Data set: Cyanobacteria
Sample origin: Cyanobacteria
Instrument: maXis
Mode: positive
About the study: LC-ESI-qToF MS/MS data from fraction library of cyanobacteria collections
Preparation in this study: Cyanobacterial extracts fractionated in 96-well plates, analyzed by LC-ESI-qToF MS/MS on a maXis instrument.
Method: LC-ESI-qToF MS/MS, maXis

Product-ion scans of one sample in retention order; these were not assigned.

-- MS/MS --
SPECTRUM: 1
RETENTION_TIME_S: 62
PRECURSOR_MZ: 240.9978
m/z;RelativeIntensity
154.097;74
162.975;1000
164.975;121
176.933;68
180.142;70
180.986;185
188.956;53
190.969;63
194.968;54
198.993;70
199.060;63
201.973;68
202.984;58

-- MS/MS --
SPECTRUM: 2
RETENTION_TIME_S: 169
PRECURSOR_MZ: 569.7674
m/z;RelativeIntensity
150.093;934
151.097;341
188.089;329
279.112;389
306.154;491
308.135;910
330.132;359
373.153;323
390.189;311
412.672;329
442.187;425
455.155;407
463.698;341
475.195;317
482.200;377
491.205;497
491.717;1000
492.207;347
545.482;323
562.255;365
564.306;317
564.789;347

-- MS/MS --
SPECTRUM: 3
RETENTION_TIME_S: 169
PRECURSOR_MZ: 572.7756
m/z;RelativeIntensity
112.076;140
150.093;142
160.082;105
197.093;107
245.167;165
307.154;118
330.128;104
331.104;98
343.104;144
353.154;111
381.152;104
400.683;104
434.190;100
476.176;102
491.711;169
492.209;125
502.171;102
564.289;236
569.742;1000
570.245;382
570.748;480
571.242;333

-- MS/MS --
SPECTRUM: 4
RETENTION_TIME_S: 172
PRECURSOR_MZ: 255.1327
m/z;RelativeIntensity
93.044;416
105.069;832
133.957;398
151.921;469
176.094;425
179.973;761
185.032;558
197.077;496
199.023;407
201.964;513
204.056;513
207.175;638
215.885;407
222.107;487
231.095;522
234.108;505
236.146;522
237.147;443
245.134;443
253.041;425
253.146;602
253.170;1000

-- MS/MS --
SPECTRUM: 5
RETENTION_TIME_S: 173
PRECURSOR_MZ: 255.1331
m/z;RelativeIntensity
101.954;655
109.098;444
116.058;455
121.104;545
153.019;555
159.059;511
161.123;522
165.133;555
179.968;467
181.123;545
185.108;489
189.161;511
193.058;489
208.190;489
213.922;555
220.148;533
221.813;578
224.199;500
237.074;545
237.132;522
253.137;1000
253.173;955

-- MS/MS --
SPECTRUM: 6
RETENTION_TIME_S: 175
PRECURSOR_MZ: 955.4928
m/z;RelativeIntensity
113.856;682
199.112;667
215.114;667
241.107;696
255.112;682
332.071;710
415.133;667
575.223;841
583.739;754
629.279;710
648.287;856
664.739;696
677.838;682
716.710;710
728.643;856
841.141;696
935.477;739
937.437;812
938.419;725
938.486;769
941.426;856
943.456;1000

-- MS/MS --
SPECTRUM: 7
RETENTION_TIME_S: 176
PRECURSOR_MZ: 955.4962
m/z;RelativeIntensity
169.099;662
253.117;824
309.110;581
309.187;594
365.936;581
373.176;594
384.160;662
442.200;676
451.178;649
459.244;689
486.136;594
486.750;716
502.196;743
508.260;649
525.272;635
619.232;608
674.282;703
804.247;608
825.358;1000
842.357;716
937.431;932
943.480;757

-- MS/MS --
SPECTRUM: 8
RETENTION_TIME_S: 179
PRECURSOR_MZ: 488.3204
m/z;RelativeIntensity
120.077;135
123.085;133
140.107;133
168.105;138
170.099;148
237.080;150
249.053;130
255.120;1000
256.119;291
256.149;140
276.048;163
331.107;145
348.175;155
361.000;140
383.712;261
384.216;143
396.856;158
413.272;383
420.224;163
435.217;150
470.282;150
486.253;140

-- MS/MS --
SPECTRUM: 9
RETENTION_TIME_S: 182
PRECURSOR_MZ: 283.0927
m/z;RelativeIntensity
137.061;231
168.092;231
185.172;241
189.095;256
190.010;246
191.111;231
193.087;317
197.127;236
205.127;231
209.046;342
212.109;231
217.111;236
220.038;231
221.176;271
239.037;271
239.092;1000
240.096;327
240.195;226
259.997;251
262.138;226
281.105;226
281.138;789

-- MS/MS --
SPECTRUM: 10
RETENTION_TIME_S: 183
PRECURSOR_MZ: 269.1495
m/z;RelativeIntensity
47.931;748
93.071;549
109.881;549
123.084;593
138.034;616
139.107;549
141.050;593
146.058;528
156.062;539
158.961;560
162.919;506
167.986;549
173.136;593
175.008;539
181.093;616
195.109;528
204.022;549
212.144;549
217.108;506
247.025;528
253.183;517
267.127;1000

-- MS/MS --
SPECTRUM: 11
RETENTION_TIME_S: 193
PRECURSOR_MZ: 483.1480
m/z;RelativeIntensity
171.035;883
173.060;900
185.132;767
203.142;750
233.007;1000
233.174;717
259.106;950
260.113;800
261.092;800
269.132;750
284.093;817
301.171;800
304.210;917
334.151;850
337.151;1000
349.116;717
351.208;750
380.235;783
403.259;767
408.109;950
443.154;717
480.268;833

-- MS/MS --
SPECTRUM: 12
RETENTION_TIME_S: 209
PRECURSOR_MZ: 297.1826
m/z;RelativeIntensity
126.096;471
137.910;538
149.109;616
161.095;606
162.976;875
171.081;461
173.131;510
197.985;616
199.154;567
205.106;587
217.117;490
218.027;529
218.097;577
220.215;510
220.927;471
233.238;490
234.933;481
241.956;500
247.072;510
256.270;519
257.978;789
295.157;1000

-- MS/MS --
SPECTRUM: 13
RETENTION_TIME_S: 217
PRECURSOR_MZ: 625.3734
m/z;RelativeIntensity
98.059;142
222.222;737
223.228;259
231.097;204
234.230;160
245.192;249
251.070;158
252.232;610
262.220;144
264.208;167
346.132;142
409.269;174
431.142;227
521.294;242
562.316;199
579.335;291
581.345;139
589.319;323
597.354;1000
598.349;316
607.333;611
608.333;279

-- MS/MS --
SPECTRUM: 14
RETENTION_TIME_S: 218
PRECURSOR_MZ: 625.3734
m/z;RelativeIntensity
222.221;1000
234.223;228
245.194;321
252.231;427
254.247;206
257.079;177
263.202;297
284.086;192
300.115;186
310.102;199
316.110;219
328.117;170
413.130;215
431.140;272
579.342;192
580.336;237
589.322;301
597.349;693
598.346;434
607.333;591
608.337;195
609.338;272

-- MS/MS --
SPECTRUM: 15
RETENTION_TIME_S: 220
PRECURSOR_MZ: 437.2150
m/z;RelativeIntensity
82.035;780
133.982;712
149.091;814
160.066;763
163.027;949
167.007;1000
177.112;864
271.065;746
304.151;729
304.901;899
327.179;882
332.150;848
353.657;797
357.665;882
361.888;763
363.150;814
391.014;1000
397.799;933
400.224;967
404.142;831
408.168;831
434.278;797

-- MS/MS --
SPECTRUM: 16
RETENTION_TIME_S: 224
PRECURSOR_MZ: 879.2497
m/z;RelativeIntensity
123.043;66
159.121;71
163.073;80
224.103;72
269.240;96
346.295;87
375.242;77
382.885;79
408.188;63
451.050;82
451.102;1000
452.110;172
453.118;65
453.167;228
454.170;66
580.785;69
592.723;63
643.381;69
648.266;72
691.320;63
813.424;69
875.419;77

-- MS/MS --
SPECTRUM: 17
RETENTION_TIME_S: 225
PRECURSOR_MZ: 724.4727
m/z;RelativeIntensity
150.126;55
151.054;66
165.092;52
202.110;72
209.048;57
226.013;55
288.239;55
297.182;65
311.166;62
313.973;85
347.054;55
437.194;1000
438.193;521
439.201;227
451.095;60
452.111;61
465.073;70
505.240;56
554.224;57
570.326;68
682.070;51
707.379;57

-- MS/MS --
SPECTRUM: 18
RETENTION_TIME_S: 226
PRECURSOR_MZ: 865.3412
m/z;RelativeIntensity
319.099;30
338.757;30
339.079;32
362.195;28
397.264;28
421.211;30
436.219;38
436.980;29
437.195;1000
438.198;264
452.107;29
453.106;29
453.169;754
453.285;30
454.170;187
454.929;34
455.167;53
557.137;36
566.783;28
617.058;34
736.407;30
776.861;31

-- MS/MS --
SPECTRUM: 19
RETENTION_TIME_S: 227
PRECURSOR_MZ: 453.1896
m/z;RelativeIntensity
131.053;163
232.925;214
241.082;194
251.167;222
259.090;226
261.041;182
269.127;198
271.089;175
286.840;182
299.055;159
313.174;159
327.104;167
335.236;202
343.048;182
368.283;175
379.188;175
412.150;182
419.274;182
447.908;175
451.102;1000
451.252;178
451.410;190

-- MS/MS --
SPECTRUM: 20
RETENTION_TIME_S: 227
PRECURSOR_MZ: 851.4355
m/z;RelativeIntensity
226.088;61
226.951;86
286.964;52
301.178;51
361.889;61
386.378;58
397.066;50
399.270;48
405.011;76
437.195;1000
437.263;139
437.309;64
438.198;309
438.262;60
453.166;51
499.181;59
522.502;72
655.017;49
707.348;49
749.075;61
773.101;49
807.138;57

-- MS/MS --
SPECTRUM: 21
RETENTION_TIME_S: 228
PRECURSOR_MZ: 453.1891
m/z;RelativeIntensity
149.099;132
169.053;140
169.086;132
189.108;143
193.160;103
201.995;113
248.067;111
267.087;111
295.152;119
299.051;116
302.879;122
309.176;108
350.306;138
354.190;108
378.282;113
389.416;103
419.070;100
421.224;108
427.203;132
430.157;124
437.521;154
451.101;1000

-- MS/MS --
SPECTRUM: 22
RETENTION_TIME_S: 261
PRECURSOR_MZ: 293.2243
m/z;RelativeIntensity
109.102;667
122.100;728
123.082;580
126.056;642
134.123;593
135.081;580
140.107;580
158.965;691
160.133;1000
160.918;593
163.115;617
183.122;617
213.127;630
214.926;593
225.081;667
232.933;580
233.043;593
247.118;617
265.187;654
269.070;580
275.202;926
291.191;790

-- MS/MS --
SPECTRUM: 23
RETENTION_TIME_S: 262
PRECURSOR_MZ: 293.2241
m/z;RelativeIntensity
105.077;536
107.089;618
113.057;400
160.136;500
160.162;527
171.074;546
171.115;400
191.171;400
207.100;563
209.117;464
214.011;427
216.156;418
229.111;427
234.884;482
247.128;409
263.108;473
267.015;454
273.220;573
274.217;591
275.210;473
291.195;1000
291.274;482

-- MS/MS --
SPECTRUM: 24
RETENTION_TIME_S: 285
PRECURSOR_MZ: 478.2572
m/z;RelativeIntensity
100.869;770
102.019;738
143.072;721
211.006;770
217.137;721
236.020;869
267.025;787
274.994;1000
283.074;853
296.150;918
313.163;770
316.166;885
332.110;787
334.100;738
371.390;689
376.967;983
386.057;918
397.141;869
418.833;754
425.349;819
429.187;934
450.129;721

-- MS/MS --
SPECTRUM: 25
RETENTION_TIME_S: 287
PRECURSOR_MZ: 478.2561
m/z;RelativeIntensity
125.048;679
140.073;538
165.053;577
167.208;552
211.067;603
229.078;898
233.152;615
247.140;474
249.115;526
305.068;500
307.163;1000
309.207;526
329.670;487
331.182;500
335.075;603
350.886;654
351.039;526
387.148;936
407.003;718
407.156;474
437.133;487
476.218;564

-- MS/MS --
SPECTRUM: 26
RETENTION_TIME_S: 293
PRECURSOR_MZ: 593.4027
m/z;RelativeIntensity
186.115;57
207.103;268
207.767;51
208.105;92
223.067;52
263.712;49
291.029;55
291.200;62
297.199;52
304.120;49
309.205;1000
310.206;109
313.193;88
325.166;66
336.078;51
384.179;50
428.943;53
527.009;52
561.644;52
574.372;59
575.366;55
578.792;51

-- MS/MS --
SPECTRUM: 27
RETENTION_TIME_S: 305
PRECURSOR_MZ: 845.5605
m/z;RelativeIntensity
132.966;1000
158.966;854
219.062;854
278.114;818
403.678;945
454.844;800
465.201;818
470.158;800
506.233;800
509.884;818
549.083;945
561.258;800
573.223;800
621.048;945
631.160;782
692.848;964
721.125;927
743.746;891
767.648;854
792.360;800
808.024;891
826.710;818

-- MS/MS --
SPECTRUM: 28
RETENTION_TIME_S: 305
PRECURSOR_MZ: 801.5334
m/z;RelativeIntensity
90.053;840
133.984;732
193.074;857
220.933;679
241.066;786
269.136;661
311.257;696
313.381;803
329.262;679
365.896;929
369.161;803
374.183;786
454.301;857
456.267;893
481.102;696
503.135;803
551.323;786
554.222;714
578.361;696
581.346;911
672.299;1000
729.876;768

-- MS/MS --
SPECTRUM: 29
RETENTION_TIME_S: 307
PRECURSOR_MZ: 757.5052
m/z;RelativeIntensity
155.004;603
224.967;616
285.143;603
301.174;562
332.193;534
371.305;521
415.152;726
419.224;534
453.194;589
472.218;534
502.158;575
587.806;630
595.856;534
597.290;507
620.517;548
622.864;534
628.777;507
664.736;1000
713.881;699
724.216;548
753.512;603
755.825;507

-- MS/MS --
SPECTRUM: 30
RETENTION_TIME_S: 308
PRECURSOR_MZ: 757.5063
m/z;RelativeIntensity
131.085;768
160.081;524
223.032;549
251.138;512
297.182;683
313.261;537
331.178;1000
399.226;561
464.215;549
522.228;537
639.366;524
645.375;659
650.034;622
655.010;610
658.268;537
659.473;659
661.365;537
701.337;537
745.739;646
745.836;561
753.499;610
754.538;585

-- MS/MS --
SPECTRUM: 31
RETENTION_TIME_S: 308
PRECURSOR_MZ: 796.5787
m/z;RelativeIntensity
121.066;594
133.088;797
219.100;766
259.211;688
269.038;594
269.181;594
277.216;1000
278.217;938
300.925;641
327.229;859
341.009;609
395.231;844
416.698;594
435.209;672
445.737;594
541.064;594
608.929;688
629.286;609
655.861;609
675.341;656
705.364;625
747.239;688

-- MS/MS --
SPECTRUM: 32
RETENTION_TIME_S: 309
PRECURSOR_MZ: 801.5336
m/z;RelativeIntensity
107.968;652
125.117;1000
199.061;579
220.103;681
229.141;579
267.060;609
283.291;623
302.934;594
348.148;623
409.222;623
424.287;638
476.222;579
530.238;681
532.301;609
540.851;594
641.963;652
658.028;623
666.359;667
672.955;710
698.327;696
798.595;623
799.439;753

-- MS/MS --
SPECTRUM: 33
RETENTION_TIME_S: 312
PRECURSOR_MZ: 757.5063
m/z;RelativeIntensity
155.069;628
212.947;510
243.944;510
317.030;500
625.329;490
671.726;578
685.920;500
754.513;1000

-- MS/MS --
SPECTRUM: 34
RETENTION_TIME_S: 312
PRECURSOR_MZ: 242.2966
m/z;RelativeIntensity
95.087;655
140.138;724
144.030;603
171.118;914
183.031;1000
190.031;741
194.914;948
203.220;897
209.860;724
223.043;638
225.164;621
227.094;638
240.278;758

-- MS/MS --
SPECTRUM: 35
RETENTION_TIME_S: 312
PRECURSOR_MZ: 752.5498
m/z;RelativeIntensity
133.085;631
147.081;646
163.111;692
180.111;815
218.138;754
221.137;692
233.193;754
247.212;615
258.958;708
319.237;692
417.226;831
429.322;846
475.293;631
524.221;692
638.363;677
642.628;692
651.028;631
683.837;831
701.353;692
735.483;677
736.473;1000
736.514;631

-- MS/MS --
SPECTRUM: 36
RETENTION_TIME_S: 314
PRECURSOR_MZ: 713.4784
m/z;RelativeIntensity
713.446;1000

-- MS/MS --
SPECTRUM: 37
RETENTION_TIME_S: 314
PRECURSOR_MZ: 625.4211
m/z;RelativeIntensity
191.116;677
195.982;742
216.097;726
242.281;855
243.134;887
244.128;710
255.098;726
259.131;629
301.316;887
325.166;855
409.037;677
420.872;677
444.003;1000
445.930;645
455.120;710
465.558;661
469.869;968
499.500;677
557.103;823
563.395;693
567.094;693
623.366;645

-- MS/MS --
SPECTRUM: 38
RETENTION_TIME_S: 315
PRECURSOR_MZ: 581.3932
m/z;RelativeIntensity
133.083;672
156.073;707
174.032;1000
175.988;810
179.076;707
182.079;827
237.106;655
263.127;879
269.109;759
295.161;827
303.031;672
371.167;827
376.194;707
387.218;741
444.179;672
460.116;759
463.280;810
493.041;793
502.260;879
516.663;879
521.804;724
523.742;793

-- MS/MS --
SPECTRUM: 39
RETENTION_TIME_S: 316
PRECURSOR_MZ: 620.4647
m/z;RelativeIntensity
109.064;338
176.078;310
177.118;331
215.086;289
233.193;1000
277.219;303
287.155;352
291.107;324
315.179;310
331.194;289
340.068;310
366.810;303
375.199;437
443.114;352
491.298;549
507.070;310
507.137;324
542.333;359
547.875;303
603.406;986
616.864;303
617.403;415

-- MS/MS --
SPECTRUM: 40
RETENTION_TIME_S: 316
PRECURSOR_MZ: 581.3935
m/z;RelativeIntensity
133.975;662
183.093;608
195.089;608
254.910;621
259.121;635
262.115;730
287.044;824
287.145;608
308.885;960
331.174;743
353.264;1000
375.195;689
379.210;838
414.029;676
443.403;581
448.412;595
451.189;635
454.194;595
454.461;608
482.831;662
527.268;595
579.686;716

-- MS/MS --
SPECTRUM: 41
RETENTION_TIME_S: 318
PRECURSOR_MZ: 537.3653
m/z;RelativeIntensity
132.984;536
143.086;658
171.063;1000
199.096;536
215.089;573
219.138;536
242.297;719
251.113;744
306.856;561
327.243;671
373.178;536
415.127;536
419.012;536
419.652;585
419.986;524
421.183;536
425.215;573
429.112;707
462.938;548
481.171;573
490.152;585
505.924;561

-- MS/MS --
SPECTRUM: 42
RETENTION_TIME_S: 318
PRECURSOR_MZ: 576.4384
m/z;RelativeIntensity
163.111;284
177.106;297
180.020;297
233.191;322
278.207;471
285.193;355
289.081;284
307.156;342
324.072;303
332.207;342
337.103;329
343.213;335
345.133;355
349.055;335
393.832;322
421.962;297
428.329;297
480.177;374
491.073;303
523.114;335
559.386;1000
560.391;471

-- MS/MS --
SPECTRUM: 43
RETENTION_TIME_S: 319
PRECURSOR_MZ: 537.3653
m/z;RelativeIntensity
126.915;414
127.035;379
141.051;414
142.067;431
155.068;646
170.086;508
186.089;431
200.104;543
287.150;1000
300.063;371
332.189;431
334.183;388
380.183;397
425.211;379
483.046;397
490.879;578
498.450;414
504.582;397
509.569;508
517.364;379
527.213;379
532.260;474

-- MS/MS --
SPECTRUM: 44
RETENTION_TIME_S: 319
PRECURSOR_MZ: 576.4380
m/z;RelativeIntensity
123.120;282
131.073;265
133.086;260
149.098;260
149.125;299
151.876;265
165.985;260
180.090;271
233.193;480
277.210;277
293.207;265
298.191;299
303.238;265
308.175;260
326.390;305
359.206;260
403.194;277
460.389;282
528.498;395
559.381;1000
560.381;740
571.828;311

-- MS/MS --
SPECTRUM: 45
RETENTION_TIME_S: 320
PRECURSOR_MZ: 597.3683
m/z;RelativeIntensity
160.900;336
179.065;779
208.186;321
232.979;357
251.105;350
274.041;429
280.218;286
284.991;357
309.201;1000
310.204;557
370.186;421
417.132;350
427.485;393
438.236;336
456.270;379
473.070;321
518.410;307
519.049;336
549.674;321
564.249;293
595.045;314
595.241;300

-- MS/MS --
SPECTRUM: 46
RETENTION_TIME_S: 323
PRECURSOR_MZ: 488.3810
m/z;RelativeIntensity
91.052;543
139.116;729
142.062;543
172.048;667
215.159;556
231.142;556
233.191;543
311.264;556
314.284;543
315.179;556
335.261;531
359.205;815
360.220;531
365.146;938
393.887;629
409.189;543
419.176;741
424.172;691
429.487;704
442.302;568
471.335;1000
472.330;543

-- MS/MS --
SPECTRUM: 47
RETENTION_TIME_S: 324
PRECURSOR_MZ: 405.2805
m/z;RelativeIntensity
95.085;770
127.038;803
142.070;672
155.036;754
156.887;689
179.071;607
202.042;656
211.067;721
215.145;607
244.927;689
262.034;656
274.150;738
291.178;672
292.266;918
294.143;689
296.873;738
314.858;951
348.842;672
363.176;738
366.787;1000
368.106;656
371.217;639

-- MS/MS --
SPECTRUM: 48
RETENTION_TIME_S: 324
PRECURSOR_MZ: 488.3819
m/z;RelativeIntensity
127.034;368
142.057;395
156.036;404
165.091;781
173.099;448
213.816;412
233.188;605
289.934;439
291.056;448
359.209;860
360.205;561
363.088;421
371.174;377
383.158;895
421.218;386
442.193;404
443.211;439
460.214;430
471.331;1000
473.356;386
486.186;404
486.269;386

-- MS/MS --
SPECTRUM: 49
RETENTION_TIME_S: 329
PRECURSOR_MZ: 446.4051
m/z;RelativeIntensity
108.088;306
158.053;280
165.089;280
188.066;325
199.094;369
210.114;299
223.132;287
252.119;395
258.151;318
275.198;306
277.209;293
287.169;350
297.898;337
315.182;1000
316.187;306
366.150;274
372.675;312
427.302;974
428.304;382
443.403;382
444.344;337
444.787;274

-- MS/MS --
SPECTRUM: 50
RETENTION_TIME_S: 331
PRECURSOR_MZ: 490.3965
m/z;RelativeIntensity
104.109;455
183.036;465
196.063;535
200.103;434
244.127;414
247.111;495
249.978;545
259.159;505
283.177;455
301.145;414
311.154;485
313.204;444
350.349;545
365.147;869
383.157;535
384.160;1000
419.883;475
421.712;485
441.168;505
442.264;444
460.201;424
488.327;576

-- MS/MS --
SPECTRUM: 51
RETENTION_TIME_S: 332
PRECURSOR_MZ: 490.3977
m/z;RelativeIntensity
125.061;461
134.946;431
137.056;490
221.981;549
243.118;500
253.141;520
308.762;579
344.238;461
365.141;598
381.200;559
383.155;1000
394.409;481
401.170;736
406.170;441
412.828;451
419.180;843
420.185;451
424.171;461
442.208;451
471.349;490
477.725;441
479.270;569

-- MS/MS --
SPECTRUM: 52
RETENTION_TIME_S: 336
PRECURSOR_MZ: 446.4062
m/z;RelativeIntensity
127.043;635
163.093;873
186.081;1000
192.966;778
248.188;683
249.985;905
275.168;857
310.789;921
311.165;651
315.188;842
333.067;635
336.839;842
357.995;635
362.254;635
366.139;715
371.166;826
383.150;635
384.163;667
401.326;746
410.679;683
412.673;778
420.218;794

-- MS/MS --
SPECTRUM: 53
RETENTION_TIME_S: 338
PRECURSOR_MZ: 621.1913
m/z;RelativeIntensity
98.884;274
121.027;250
122.058;316
133.028;280
135.059;250
149.026;917
193.051;1000
255.154;250
278.206;250
307.183;333
347.212;250
455.012;286
489.133;268
513.280;405
516.861;280
529.632;327
533.320;321
534.120;262
543.820;268
577.141;429
590.644;304
619.400;369

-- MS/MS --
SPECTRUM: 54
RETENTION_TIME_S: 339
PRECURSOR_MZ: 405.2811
m/z;RelativeIntensity
135.004;474
164.812;447
167.069;386
179.067;447
218.122;430
220.111;447
220.982;412
268.094;412
272.176;395
276.202;509
277.122;421
299.035;439
315.154;561
316.156;1000
329.206;430
331.402;403
337.175;395
348.228;421
352.732;403
383.183;447
386.239;412
403.247;623

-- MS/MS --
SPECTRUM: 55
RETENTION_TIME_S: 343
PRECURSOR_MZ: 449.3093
m/z;RelativeIntensity
159.035;258
162.116;231
186.095;258
218.073;253
242.935;247
266.095;258
287.138;258
345.118;236
360.194;236
365.146;357
366.143;258
371.161;401
372.168;258
383.149;324
391.214;280
401.721;247
419.184;269
428.201;236
446.244;247
446.387;1000
447.300;242
447.395;368

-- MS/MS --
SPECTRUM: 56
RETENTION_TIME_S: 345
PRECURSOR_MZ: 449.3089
m/z;RelativeIntensity
151.007;288
174.074;311
186.093;333
226.951;333
250.142;333
264.925;311
310.096;348
365.147;303
383.091;364
386.103;417
388.157;432
402.171;545
403.106;326
405.058;333
419.178;538
420.173;303
428.173;288
442.219;295
442.261;348
446.266;326
446.387;1000
447.263;326

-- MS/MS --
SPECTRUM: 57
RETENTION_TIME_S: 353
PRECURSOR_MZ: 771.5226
m/z;RelativeIntensity
107.966;758
204.934;707
215.176;689
226.950;862
257.113;776
306.166;758
372.355;689
379.248;1000
409.184;793
430.757;707
500.379;776
599.118;776
646.830;707
656.272;827
657.495;793
675.055;793
681.034;724
687.034;793
693.333;844
702.738;793
725.393;724
749.055;879

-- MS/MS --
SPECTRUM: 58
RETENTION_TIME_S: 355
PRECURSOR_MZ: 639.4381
m/z;RelativeIntensity
125.066;414
204.069;434
231.099;394
281.088;475
287.148;535
371.124;828
371.159;626
389.190;384
440.149;394
468.317;515
479.348;414
481.847;414
549.841;424
567.235;475
569.526;434
592.159;414
599.123;687
617.803;555
627.790;414
628.267;515
637.251;485
637.397;1000

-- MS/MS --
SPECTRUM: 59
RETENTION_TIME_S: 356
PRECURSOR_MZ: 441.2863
m/z;RelativeIntensity
156.038;1000
193.048;698
209.091;778
210.128;969
229.776;969
245.110;714
253.169;746
253.210;698
311.200;698
350.770;826
362.334;746
367.202;714
370.189;762
371.162;683
372.162;969
391.174;714
394.234;937
404.204;826
430.770;698
438.256;810
438.752;873
438.873;826

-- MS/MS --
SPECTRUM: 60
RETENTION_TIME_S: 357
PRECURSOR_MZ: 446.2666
m/z;RelativeIntensity
182.049;399
245.113;370
383.154;439
410.263;1000
427.242;451
444.288;376
